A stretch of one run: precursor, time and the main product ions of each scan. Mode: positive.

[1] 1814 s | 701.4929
msms:
  - [457.481, 143]
  - [475.286, 159]
  - [559.390, 144]
  - [573.213, 192]
  - [618.726, 132]
  - [655.416, 139]
  - [657.510, 570]
  - [665.447, 592]
  - [666.425, 187]
  - [683.471, 1000]

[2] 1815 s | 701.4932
msms:
  - [457.422, 156]
  - [474.384, 126]
  - [542.417, 121]
  - [546.429, 140]
  - [574.061, 156]
  - [591.465, 377]
  - [657.438, 621]
  - [658.596, 223]
  - [665.458, 454]
  - [683.434, 1000]

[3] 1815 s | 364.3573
msms:
  - [121.099, 91]
  - [135.171, 194]
  - [168.182, 86]
  - [182.217, 78]
  - [227.178, 74]
  - [238.250, 99]
  - [247.218, 339]
  - [265.303, 151]
  - [282.288, 1000]
  - [308.213, 110]

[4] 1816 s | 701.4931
msms:
  - [457.313, 261]
  - [574.343, 297]
  - [575.399, 159]
  - [591.503, 217]
  - [655.386, 193]
  - [657.435, 166]
  - [665.396, 513]
  - [666.262, 180]
  - [681.424, 167]
  - [683.438, 1000]

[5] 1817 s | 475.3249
msms:
  - [357.049, 226]
  - [358.057, 77]
  - [406.990, 40]
  - [415.086, 68]
  - [416.059, 100]
  - [416.988, 91]
  - [431.423, 26]
  - [439.439, 30]
  - [457.333, 54]
  - [475.325, 1000]

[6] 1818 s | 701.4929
msms:
  - [532.152, 153]
  - [591.440, 125]
  - [631.659, 128]
  - [632.965, 194]
  - [639.190, 172]
  - [657.476, 423]
  - [658.420, 176]
  - [665.354, 340]
  - [666.415, 141]
  - [683.452, 1000]

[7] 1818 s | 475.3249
msms:
  - [271.115, 190]
  - [357.110, 1000]
  - [358.030, 392]
  - [359.050, 240]
  - [407.132, 190]
  - [414.339, 94]
  - [414.985, 286]
  - [415.977, 334]
  - [417.006, 591]
  - [457.261, 211]

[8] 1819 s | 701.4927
msms:
  - [457.539, 273]
  - [574.264, 191]
  - [591.577, 304]
  - [656.367, 182]
  - [657.504, 442]
  - [665.226, 204]
  - [665.755, 180]
  - [666.548, 206]
  - [683.531, 1000]
  - [684.441, 347]

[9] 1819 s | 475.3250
msms:
  - [357.067, 1000]
  - [358.241, 666]
  - [406.938, 294]
  - [414.300, 197]
  - [415.037, 296]
  - [416.037, 420]
  - [417.061, 789]
  - [431.400, 179]
  - [439.270, 167]
  - [457.402, 137]

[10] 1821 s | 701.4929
msms:
  - [457.331, 161]
  - [518.239, 142]
  - [558.156, 154]
  - [574.447, 420]
  - [632.761, 220]
  - [656.415, 144]
  - [657.497, 308]
  - [658.509, 302]
  - [665.350, 338]
  - [683.487, 1000]

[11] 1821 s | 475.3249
msms:
  - [308.289, 236]
  - [357.044, 1000]
  - [358.130, 675]
  - [365.284, 194]
  - [406.727, 287]
  - [414.981, 403]
  - [416.151, 324]
  - [417.083, 736]
  - [418.099, 142]
  - [457.243, 138]

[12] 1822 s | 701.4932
msms:
  - [564.451, 125]
  - [617.205, 131]
  - [639.580, 177]
  - [640.681, 190]
  - [654.939, 189]
  - [657.497, 598]
  - [658.580, 145]
  - [665.244, 490]
  - [683.485, 1000]
  - [684.291, 174]

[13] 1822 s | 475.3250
msms:
  - [339.322, 111]
  - [357.187, 1000]
  - [358.158, 265]
  - [359.439, 112]
  - [407.038, 287]
  - [414.982, 328]
  - [416.152, 132]
  - [417.053, 455]
  - [431.406, 168]
  - [457.353, 281]

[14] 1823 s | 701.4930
msms:
  - [457.418, 156]
  - [532.513, 227]
  - [591.480, 201]
  - [633.149, 162]
  - [657.394, 399]
  - [658.436, 333]
  - [665.557, 712]
  - [666.579, 312]
  - [683.430, 1000]
  - [684.313, 209]

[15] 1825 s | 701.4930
msms:
  - [474.437, 184]
  - [544.601, 192]
  - [573.442, 232]
  - [640.662, 161]
  - [656.534, 166]
  - [657.507, 540]
  - [658.527, 266]
  - [665.462, 763]
  - [666.519, 167]
  - [683.450, 1000]

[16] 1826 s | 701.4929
msms:
  - [574.317, 93]
  - [591.555, 167]
  - [655.612, 129]
  - [657.249, 160]
  - [658.492, 180]
  - [665.427, 240]
  - [666.432, 97]
  - [683.403, 518]
  - [684.355, 198]
  - [701.494, 1000]

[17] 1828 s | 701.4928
msms:
  - [457.348, 123]
  - [573.967, 120]
  - [632.943, 170]
  - [655.053, 168]
  - [657.678, 383]
  - [658.549, 118]
  - [665.446, 361]
  - [666.591, 219]
  - [683.468, 1000]
  - [684.725, 106]

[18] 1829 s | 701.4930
msms:
  - [457.058, 204]
  - [541.531, 144]
  - [584.941, 161]
  - [633.740, 144]
  - [657.431, 585]
  - [658.619, 165]
  - [665.532, 545]
  - [666.341, 215]
  - [683.563, 1000]
  - [684.493, 180]

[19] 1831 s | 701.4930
msms:
  - [457.346, 184]
  - [475.281, 140]
  - [591.467, 212]
  - [632.734, 266]
  - [655.627, 192]
  - [657.524, 402]
  - [658.572, 230]
  - [665.467, 514]
  - [666.492, 146]
  - [683.474, 1000]

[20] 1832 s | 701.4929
msms:
  - [419.440, 116]
  - [574.434, 90]
  - [591.424, 108]
  - [617.460, 62]
  - [639.344, 127]
  - [657.446, 280]
  - [658.496, 137]
  - [665.405, 242]
  - [683.487, 414]
  - [701.502, 1000]

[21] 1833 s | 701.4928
msms:
  - [475.441, 193]
  - [574.382, 155]
  - [591.354, 176]
  - [632.623, 127]
  - [657.481, 483]
  - [658.533, 268]
  - [665.405, 339]
  - [666.600, 152]
  - [683.387, 1000]
  - [684.315, 166]

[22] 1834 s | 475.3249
msms:
  - [271.002, 110]
  - [357.039, 1000]
  - [358.271, 162]
  - [407.061, 147]
  - [412.296, 128]
  - [415.079, 305]
  - [416.194, 273]
  - [416.949, 220]
  - [432.087, 154]
  - [439.286, 261]

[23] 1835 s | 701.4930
msms:
  - [574.423, 227]
  - [585.721, 193]
  - [591.508, 421]
  - [656.560, 339]
  - [657.414, 480]
  - [658.649, 392]
  - [665.411, 432]
  - [666.508, 489]
  - [683.441, 1000]
  - [684.351, 452]

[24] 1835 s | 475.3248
msms:
  - [357.204, 1000]
  - [358.265, 343]
  - [359.335, 181]
  - [365.374, 227]
  - [407.099, 300]
  - [414.785, 203]
  - [416.033, 174]
  - [417.107, 147]
  - [429.209, 153]
  - [457.387, 260]

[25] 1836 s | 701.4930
msms:
  - [457.192, 233]
  - [474.358, 141]
  - [574.805, 158]
  - [591.403, 208]
  - [617.155, 188]
  - [632.822, 219]
  - [657.542, 697]
  - [665.279, 532]
  - [666.696, 182]
  - [683.439, 1000]

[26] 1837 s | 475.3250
msms:
  - [338.767, 152]
  - [357.096, 1000]
  - [358.087, 603]
  - [359.279, 148]
  - [365.361, 284]
  - [406.915, 302]
  - [414.250, 154]
  - [415.231, 506]
  - [417.109, 179]
  - [432.377, 256]

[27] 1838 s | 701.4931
msms:
  - [457.432, 524]
  - [475.382, 320]
  - [517.696, 321]
  - [574.426, 403]
  - [591.436, 397]
  - [658.782, 375]
  - [665.322, 652]
  - [666.593, 516]
  - [683.465, 1000]
  - [684.563, 433]

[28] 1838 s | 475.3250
msms:
  - [270.796, 107]
  - [357.136, 1000]
  - [358.099, 535]
  - [406.900, 216]
  - [415.083, 237]
  - [416.202, 238]
  - [416.925, 296]
  - [431.259, 141]
  - [439.418, 153]
  - [457.342, 250]

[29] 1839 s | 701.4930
msms:
  - [474.442, 159]
  - [501.099, 111]
  - [574.602, 106]
  - [591.492, 309]
  - [654.936, 106]
  - [655.645, 180]
  - [657.441, 575]
  - [665.506, 485]
  - [666.499, 201]
  - [683.417, 1000]

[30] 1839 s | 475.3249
msms:
  - [357.220, 1000]
  - [358.223, 356]
  - [391.266, 163]
  - [406.770, 245]
  - [414.968, 329]
  - [415.916, 356]
  - [417.029, 454]
  - [430.193, 124]
  - [431.341, 205]
  - [457.367, 277]

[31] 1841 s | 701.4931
msms:
  - [431.366, 179]
  - [457.356, 327]
  - [458.333, 211]
  - [631.884, 193]
  - [655.321, 141]
  - [656.287, 240]
  - [657.621, 243]
  - [665.521, 876]
  - [683.490, 1000]
  - [684.425, 191]

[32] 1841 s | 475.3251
msms:
  - [339.026, 151]
  - [357.225, 1000]
  - [358.164, 469]
  - [365.363, 181]
  - [407.018, 326]
  - [414.971, 569]
  - [416.063, 303]
  - [417.023, 459]
  - [432.413, 182]
  - [457.514, 149]

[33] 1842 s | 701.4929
msms:
  - [457.397, 432]
  - [503.177, 232]
  - [558.556, 162]
  - [583.496, 192]
  - [591.674, 180]
  - [632.756, 195]
  - [657.399, 284]
  - [665.423, 470]
  - [666.515, 177]
  - [683.453, 1000]

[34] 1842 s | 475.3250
msms:
  - [357.165, 1000]
  - [358.196, 655]
  - [359.159, 222]
  - [406.926, 374]
  - [414.440, 184]
  - [415.051, 389]
  - [416.173, 300]
  - [417.153, 405]
  - [432.108, 191]
  - [439.075, 133]

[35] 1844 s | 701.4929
msms:
  - [457.168, 196]
  - [564.856, 186]
  - [574.427, 158]
  - [617.633, 164]
  - [631.500, 130]
  - [657.385, 485]
  - [665.415, 516]
  - [666.564, 134]
  - [683.464, 1000]
  - [684.490, 368]

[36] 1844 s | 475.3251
msms:
  - [348.716, 21]
  - [357.170, 119]
  - [358.076, 76]
  - [365.341, 20]
  - [406.763, 28]
  - [414.906, 71]
  - [416.083, 60]
  - [416.963, 73]
  - [439.363, 34]
  - [475.326, 1000]

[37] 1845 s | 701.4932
msms:
  - [501.400, 134]
  - [564.274, 143]
  - [573.579, 219]
  - [591.392, 256]
  - [639.430, 123]
  - [657.442, 494]
  - [658.425, 221]
  - [665.436, 666]
  - [666.334, 171]
  - [683.474, 1000]

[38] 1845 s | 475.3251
msms:
  - [357.091, 1000]
  - [358.229, 446]
  - [358.847, 140]
  - [365.411, 136]
  - [406.940, 558]
  - [414.968, 385]
  - [416.051, 328]
  - [417.094, 350]
  - [439.331, 203]
  - [457.235, 153]

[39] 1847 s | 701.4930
msms:
  - [475.454, 203]
  - [574.587, 179]
  - [591.409, 305]
  - [656.520, 181]
  - [657.657, 435]
  - [658.523, 320]
  - [665.510, 370]
  - [666.489, 289]
  - [683.486, 1000]
  - [684.326, 192]

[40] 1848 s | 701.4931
msms:
  - [457.213, 113]
  - [574.333, 143]
  - [591.329, 159]
  - [657.570, 257]
  - [658.628, 164]
  - [665.439, 286]
  - [666.392, 133]
  - [683.505, 728]
  - [684.660, 145]
  - [701.487, 1000]

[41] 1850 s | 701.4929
msms:
  - [518.447, 167]
  - [558.458, 205]
  - [574.571, 177]
  - [633.813, 214]
  - [640.588, 187]
  - [641.496, 178]
  - [657.485, 479]
  - [658.740, 272]
  - [665.389, 527]
  - [683.426, 1000]

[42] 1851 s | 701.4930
msms:
  - [457.377, 137]
  - [564.788, 162]
  - [591.584, 138]
  - [632.593, 333]
  - [655.199, 127]
  - [657.569, 235]
  - [658.445, 221]
  - [665.498, 420]
  - [683.364, 1000]
  - [684.504, 273]

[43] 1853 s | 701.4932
msms:
  - [457.248, 180]
  - [475.284, 172]
  - [574.426, 170]
  - [575.589, 192]
  - [591.533, 178]
  - [641.373, 263]
  - [657.301, 470]
  - [665.548, 601]
  - [666.473, 283]
  - [683.580, 1000]

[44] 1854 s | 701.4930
msms:
  - [474.469, 243]
  - [564.621, 192]
  - [591.478, 314]
  - [632.834, 305]
  - [657.440, 435]
  - [658.454, 325]
  - [665.458, 772]
  - [666.269, 364]
  - [683.489, 1000]
  - [684.408, 178]

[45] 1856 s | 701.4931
msms:
  - [457.312, 282]
  - [507.192, 263]
  - [564.867, 405]
  - [573.475, 270]
  - [574.721, 247]
  - [591.558, 389]
  - [632.952, 438]
  - [665.407, 897]
  - [666.451, 221]
  - [683.400, 1000]

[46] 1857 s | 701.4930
msms:
  - [457.226, 140]
  - [564.688, 94]
  - [591.254, 214]
  - [631.817, 94]
  - [640.373, 87]
  - [657.584, 195]
  - [665.353, 268]
  - [666.601, 114]
  - [683.499, 605]
  - [701.484, 1000]

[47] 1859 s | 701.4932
msms:
  - [457.257, 219]
  - [564.967, 375]
  - [574.489, 250]
  - [591.512, 264]
  - [632.646, 327]
  - [656.474, 213]
  - [657.454, 633]
  - [658.697, 223]
  - [665.417, 413]
  - [683.447, 1000]

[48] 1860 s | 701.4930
msms:
  - [475.197, 350]
  - [564.617, 345]
  - [574.375, 418]
  - [575.319, 289]
  - [591.471, 313]
  - [632.746, 568]
  - [657.429, 430]
  - [665.556, 687]
  - [666.488, 377]
  - [683.518, 1000]

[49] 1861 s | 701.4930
msms:
  - [457.274, 426]
  - [507.030, 245]
  - [574.589, 585]
  - [591.407, 413]
  - [632.903, 383]
  - [640.618, 217]
  - [654.688, 285]
  - [657.581, 670]
  - [665.554, 758]
  - [683.422, 1000]

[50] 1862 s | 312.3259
msms:
  - [116.107, 1000]
  - [186.187, 95]
  - [227.018, 235]
  - [228.281, 93]
  - [229.089, 193]
  - [237.298, 90]
  - [240.985, 96]
  - [243.918, 252]
  - [244.945, 304]
  - [267.974, 180]

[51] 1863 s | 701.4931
msms:
  - [475.318, 174]
  - [564.827, 241]
  - [574.507, 162]
  - [591.477, 170]
  - [632.623, 575]
  - [633.719, 237]
  - [657.486, 390]
  - [658.640, 203]
  - [665.446, 303]
  - [683.466, 1000]

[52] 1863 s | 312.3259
msms:
  - [95.028, 105]
  - [116.045, 1000]
  - [130.064, 527]
  - [158.136, 132]
  - [177.076, 294]
  - [200.890, 156]
  - [236.989, 247]
  - [243.901, 344]
  - [244.955, 349]
  - [254.272, 84]

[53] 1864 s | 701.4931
msms:
  - [546.396, 174]
  - [565.006, 234]
  - [574.867, 176]
  - [591.508, 299]
  - [631.682, 159]
  - [632.793, 461]
  - [640.466, 171]
  - [657.580, 513]
  - [665.414, 561]
  - [683.486, 1000]

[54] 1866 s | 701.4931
msms:
  - [475.442, 218]
  - [518.341, 194]
  - [575.345, 192]
  - [591.324, 302]
  - [632.972, 584]
  - [639.641, 216]
  - [657.492, 463]
  - [665.460, 729]
  - [683.473, 1000]
  - [684.480, 210]

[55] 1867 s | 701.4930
msms:
  - [457.419, 344]
  - [564.975, 248]
  - [575.321, 349]
  - [591.340, 336]
  - [632.681, 571]
  - [657.443, 700]
  - [665.587, 686]
  - [666.497, 464]
  - [683.450, 1000]
  - [684.407, 312]

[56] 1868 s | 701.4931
msms:
  - [564.897, 265]
  - [574.391, 99]
  - [591.377, 186]
  - [631.714, 96]
  - [632.686, 287]
  - [633.806, 93]
  - [657.488, 142]
  - [665.304, 178]
  - [683.484, 390]
  - [701.485, 1000]

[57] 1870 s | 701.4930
msms:
  - [457.353, 225]
  - [493.348, 179]
  - [565.081, 419]
  - [574.920, 267]
  - [632.789, 371]
  - [633.674, 304]
  - [657.456, 601]
  - [665.410, 680]
  - [666.481, 388]
  - [683.394, 1000]

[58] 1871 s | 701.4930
msms:
  - [565.046, 355]
  - [573.563, 248]
  - [574.709, 489]
  - [602.377, 236]
  - [632.807, 446]
  - [656.334, 314]
  - [657.487, 507]
  - [665.507, 276]
  - [666.494, 341]
  - [683.476, 1000]

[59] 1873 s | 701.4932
msms:
  - [496.854, 204]
  - [564.851, 285]
  - [573.857, 264]
  - [632.831, 426]
  - [657.393, 443]
  - [658.638, 230]
  - [665.355, 487]
  - [666.417, 244]
  - [683.530, 1000]
  - [684.414, 336]

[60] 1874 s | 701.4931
msms:
  - [439.115, 174]
  - [501.303, 176]
  - [564.880, 344]
  - [633.086, 253]
  - [657.472, 422]
  - [658.442, 215]
  - [665.449, 468]
  - [666.311, 246]
  - [683.471, 1000]
  - [684.509, 185]

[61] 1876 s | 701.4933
msms:
  - [458.472, 303]
  - [564.702, 503]
  - [632.655, 454]
  - [640.479, 227]
  - [655.326, 242]
  - [656.521, 248]
  - [657.506, 587]
  - [665.592, 605]
  - [666.657, 231]
  - [683.468, 1000]

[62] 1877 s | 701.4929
msms:
  - [493.435, 173]
  - [591.370, 230]
  - [631.744, 244]
  - [632.432, 183]
  - [632.936, 312]
  - [656.351, 192]
  - [657.550, 292]
  - [665.412, 527]
  - [666.344, 217]
  - [683.390, 1000]

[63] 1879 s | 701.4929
msms:
  - [475.386, 340]
  - [564.825, 389]
  - [574.566, 399]
  - [591.579, 330]
  - [632.759, 713]
  - [657.371, 607]
  - [665.469, 606]
  - [666.523, 237]
  - [683.383, 1000]
  - [684.497, 470]

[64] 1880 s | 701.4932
msms:
  - [564.802, 136]
  - [591.154, 154]
  - [632.444, 174]
  - [632.987, 145]
  - [657.497, 246]
  - [658.675, 140]
  - [665.441, 176]
  - [666.394, 142]
  - [683.435, 497]
  - [701.495, 1000]

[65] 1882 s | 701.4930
msms:
  - [564.902, 407]
  - [591.503, 364]
  - [632.624, 466]
  - [633.947, 294]
  - [657.426, 401]
  - [658.247, 290]
  - [665.368, 624]
  - [666.480, 262]
  - [683.515, 1000]
  - [684.421, 186]

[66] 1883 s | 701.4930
msms:
  - [457.268, 308]
  - [564.836, 276]
  - [574.644, 181]
  - [591.338, 195]
  - [632.722, 347]
  - [634.111, 244]
  - [657.417, 504]
  - [665.460, 667]
  - [666.415, 228]
  - [683.387, 1000]

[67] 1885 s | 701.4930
msms:
  - [475.446, 206]
  - [591.525, 252]
  - [592.407, 191]
  - [632.802, 408]
  - [656.509, 259]
  - [657.461, 644]
  - [658.575, 278]
  - [665.375, 1000]
  - [683.469, 868]
  - [684.380, 245]

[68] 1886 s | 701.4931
msms:
  - [475.343, 201]
  - [573.634, 250]
  - [574.424, 380]
  - [591.643, 178]
  - [592.412, 204]
  - [632.837, 374]
  - [657.553, 343]
  - [665.415, 465]
  - [666.347, 232]
  - [683.482, 1000]

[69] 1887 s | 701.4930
msms:
  - [457.282, 219]
  - [574.441, 181]
  - [591.510, 361]
  - [632.861, 354]
  - [657.443, 521]
  - [665.498, 486]
  - [666.629, 223]
  - [682.644, 193]
  - [683.449, 1000]
  - [684.650, 243]

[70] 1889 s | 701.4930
msms:
  - [457.376, 282]
  - [498.017, 187]
  - [507.031, 277]
  - [591.274, 205]
  - [632.906, 255]
  - [657.392, 362]
  - [659.588, 240]
  - [665.486, 739]
  - [666.434, 398]
  - [683.598, 1000]

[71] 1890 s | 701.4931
msms:
  - [457.278, 244]
  - [506.878, 247]
  - [572.444, 186]
  - [591.432, 327]
  - [657.457, 538]
  - [658.542, 209]
  - [665.537, 590]
  - [666.328, 265]
  - [683.413, 1000]
  - [684.464, 357]

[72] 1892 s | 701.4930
msms:
  - [457.419, 254]
  - [564.891, 289]
  - [574.460, 224]
  - [591.476, 285]
  - [617.610, 223]
  - [632.909, 773]
  - [639.618, 261]
  - [657.574, 428]
  - [665.382, 496]
  - [683.370, 1000]

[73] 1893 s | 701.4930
msms:
  - [564.730, 301]
  - [574.779, 261]
  - [591.405, 260]
  - [632.858, 437]
  - [639.469, 294]
  - [657.608, 598]
  - [658.346, 213]
  - [659.472, 272]
  - [665.483, 717]
  - [683.495, 1000]

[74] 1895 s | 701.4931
msms:
  - [457.238, 553]
  - [564.661, 646]
  - [631.743, 568]
  - [632.915, 597]
  - [656.467, 565]
  - [657.417, 950]
  - [658.466, 643]
  - [665.340, 930]
  - [666.464, 648]
  - [683.523, 1000]

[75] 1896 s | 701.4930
msms:
  - [457.378, 184]
  - [474.316, 228]
  - [564.853, 211]
  - [591.442, 324]
  - [617.279, 251]
  - [632.838, 610]
  - [657.564, 415]
  - [665.520, 688]
  - [683.373, 1000]
  - [684.403, 246]

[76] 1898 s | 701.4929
msms:
  - [457.051, 320]
  - [564.889, 296]
  - [574.456, 396]
  - [591.599, 410]
  - [632.618, 378]
  - [633.397, 356]
  - [657.426, 655]
  - [665.420, 790]
  - [666.572, 375]
  - [683.381, 1000]

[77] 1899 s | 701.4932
msms:
  - [457.220, 165]
  - [564.930, 315]
  - [591.307, 228]
  - [632.647, 174]
  - [657.767, 150]
  - [658.563, 180]
  - [665.479, 753]
  - [666.486, 204]
  - [683.497, 1000]
  - [684.444, 159]

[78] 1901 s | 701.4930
msms:
  - [431.451, 228]
  - [457.172, 244]
  - [564.750, 213]
  - [573.656, 201]
  - [631.792, 315]
  - [656.447, 209]
  - [657.590, 528]
  - [665.448, 344]
  - [666.513, 621]
  - [683.425, 1000]

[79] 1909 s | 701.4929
msms:
  - [457.476, 200]
  - [565.183, 156]
  - [573.459, 238]
  - [574.399, 275]
  - [607.905, 162]
  - [632.730, 233]
  - [657.515, 256]
  - [658.311, 221]
  - [665.633, 609]
  - [683.520, 1000]

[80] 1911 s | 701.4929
msms:
  - [496.879, 125]
  - [540.377, 187]
  - [574.452, 147]
  - [632.750, 239]
  - [657.418, 289]
  - [658.339, 139]
  - [665.517, 346]
  - [666.386, 273]
  - [683.334, 1000]
  - [684.233, 129]

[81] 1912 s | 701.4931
msms:
  - [457.201, 216]
  - [575.117, 200]
  - [576.117, 223]
  - [591.431, 206]
  - [633.042, 198]
  - [639.418, 277]
  - [657.586, 619]
  - [658.509, 209]
  - [665.352, 625]
  - [683.547, 1000]

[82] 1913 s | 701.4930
msms:
  - [457.479, 182]
  - [574.387, 154]
  - [617.461, 185]
  - [632.719, 490]
  - [639.545, 173]
  - [655.398, 157]
  - [657.558, 302]
  - [665.516, 297]
  - [666.500, 348]
  - [683.491, 1000]

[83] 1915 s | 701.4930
msms:
  - [591.321, 247]
  - [592.438, 163]
  - [631.724, 194]
  - [632.794, 341]
  - [655.424, 345]
  - [657.458, 720]
  - [658.566, 257]
  - [665.466, 403]
  - [683.367, 1000]
  - [684.373, 160]

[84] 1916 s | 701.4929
msms:
  - [457.352, 365]
  - [507.045, 237]
  - [564.911, 500]
  - [575.121, 240]
  - [591.431, 334]
  - [632.795, 761]
  - [657.580, 421]
  - [665.589, 513]
  - [683.406, 1000]
  - [684.435, 367]

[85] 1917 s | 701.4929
msms:
  - [574.493, 226]
  - [591.425, 245]
  - [616.832, 123]
  - [632.855, 468]
  - [657.530, 159]
  - [658.448, 243]
  - [665.272, 304]
  - [666.441, 321]
  - [683.454, 1000]
  - [684.397, 132]

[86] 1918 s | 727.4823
msms:
  - [359.177, 233]
  - [507.230, 258]
  - [523.069, 623]
  - [575.054, 446]
  - [590.865, 557]
  - [641.374, 352]
  - [642.411, 398]
  - [658.547, 1000]
  - [668.940, 438]
  - [688.516, 384]

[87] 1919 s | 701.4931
msms:
  - [457.331, 247]
  - [565.061, 305]
  - [585.292, 259]
  - [591.421, 183]
  - [632.819, 483]
  - [633.616, 266]
  - [657.535, 464]
  - [665.526, 616]
  - [666.464, 295]
  - [683.511, 1000]

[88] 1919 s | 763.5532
msms:
  - [473.297, 225]
  - [511.935, 745]
  - [572.652, 176]
  - [626.553, 1000]
  - [627.832, 647]
  - [678.844, 205]
  - [694.203, 724]
  - [694.885, 578]
  - [718.727, 212]
  - [725.214, 292]

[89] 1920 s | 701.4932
msms:
  - [496.896, 223]
  - [564.748, 323]
  - [574.605, 254]
  - [632.857, 502]
  - [639.571, 230]
  - [657.455, 465]
  - [658.465, 236]
  - [665.532, 437]
  - [683.428, 1000]
  - [684.657, 215]

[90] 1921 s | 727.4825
msms:
  - [507.053, 427]
  - [523.490, 448]
  - [574.671, 529]
  - [590.828, 706]
  - [622.771, 379]
  - [641.650, 625]
  - [642.448, 621]
  - [643.245, 556]
  - [659.997, 856]
  - [680.667, 1000]

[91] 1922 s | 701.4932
msms:
  - [457.368, 301]
  - [497.056, 316]
  - [574.644, 463]
  - [591.600, 610]
  - [631.784, 257]
  - [632.760, 709]
  - [657.583, 772]
  - [665.379, 833]
  - [666.518, 310]
  - [683.507, 1000]

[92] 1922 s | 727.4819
msms:
  - [378.469, 156]
  - [524.255, 316]
  - [530.202, 243]
  - [590.718, 419]
  - [641.356, 205]
  - [642.399, 706]
  - [643.053, 258]
  - [658.656, 1000]
  - [659.604, 434]
  - [669.297, 194]

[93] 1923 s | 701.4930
msms:
  - [564.688, 332]
  - [591.441, 287]
  - [617.232, 193]
  - [632.809, 363]
  - [655.481, 176]
  - [657.525, 186]
  - [658.640, 197]
  - [665.316, 365]
  - [683.443, 1000]
  - [684.407, 226]

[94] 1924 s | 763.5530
msms:
  - [371.140, 176]
  - [490.792, 189]
  - [506.473, 130]
  - [596.575, 125]
  - [610.339, 174]
  - [611.165, 243]
  - [639.469, 332]
  - [645.902, 195]
  - [647.629, 334]
  - [694.404, 1000]

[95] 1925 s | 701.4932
msms:
  - [433.382, 176]
  - [457.502, 184]
  - [475.283, 298]
  - [564.968, 272]
  - [574.308, 183]
  - [632.841, 495]
  - [657.612, 411]
  - [665.394, 506]
  - [683.456, 1000]
  - [684.403, 255]

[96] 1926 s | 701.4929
msms:
  - [564.885, 422]
  - [591.496, 510]
  - [601.267, 236]
  - [632.022, 259]
  - [632.801, 510]
  - [657.535, 377]
  - [658.380, 324]
  - [665.538, 843]
  - [666.430, 349]
  - [683.622, 1000]

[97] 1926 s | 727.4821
msms:
  - [427.402, 302]
  - [522.809, 532]
  - [590.457, 398]
  - [591.396, 494]
  - [593.274, 263]
  - [641.354, 406]
  - [642.267, 617]
  - [657.945, 386]
  - [658.877, 513]
  - [681.776, 1000]

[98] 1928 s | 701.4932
msms:
  - [564.919, 604]
  - [573.330, 254]
  - [574.228, 226]
  - [631.959, 304]
  - [632.879, 494]
  - [639.630, 237]
  - [657.436, 705]
  - [665.527, 488]
  - [666.507, 254]
  - [683.462, 1000]

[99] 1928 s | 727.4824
msms:
  - [590.868, 820]
  - [601.279, 480]
  - [640.674, 571]
  - [641.563, 269]
  - [642.717, 827]
  - [643.839, 245]
  - [658.111, 1000]
  - [658.849, 289]
  - [659.578, 401]
  - [681.125, 338]

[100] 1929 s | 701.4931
msms:
  - [371.096, 277]
  - [457.320, 362]
  - [564.848, 509]
  - [574.267, 297]
  - [574.848, 236]
  - [591.616, 368]
  - [632.569, 266]
  - [640.467, 289]
  - [665.387, 614]
  - [683.407, 1000]

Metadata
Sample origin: Thalassiosira pseudonana
MS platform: Thermo Scientific LTQ FT Ultra
Run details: extract: 90:10 water:acetonitrile; method: reverse phase LC, LTQ FT Ultra, ESI positive
Title: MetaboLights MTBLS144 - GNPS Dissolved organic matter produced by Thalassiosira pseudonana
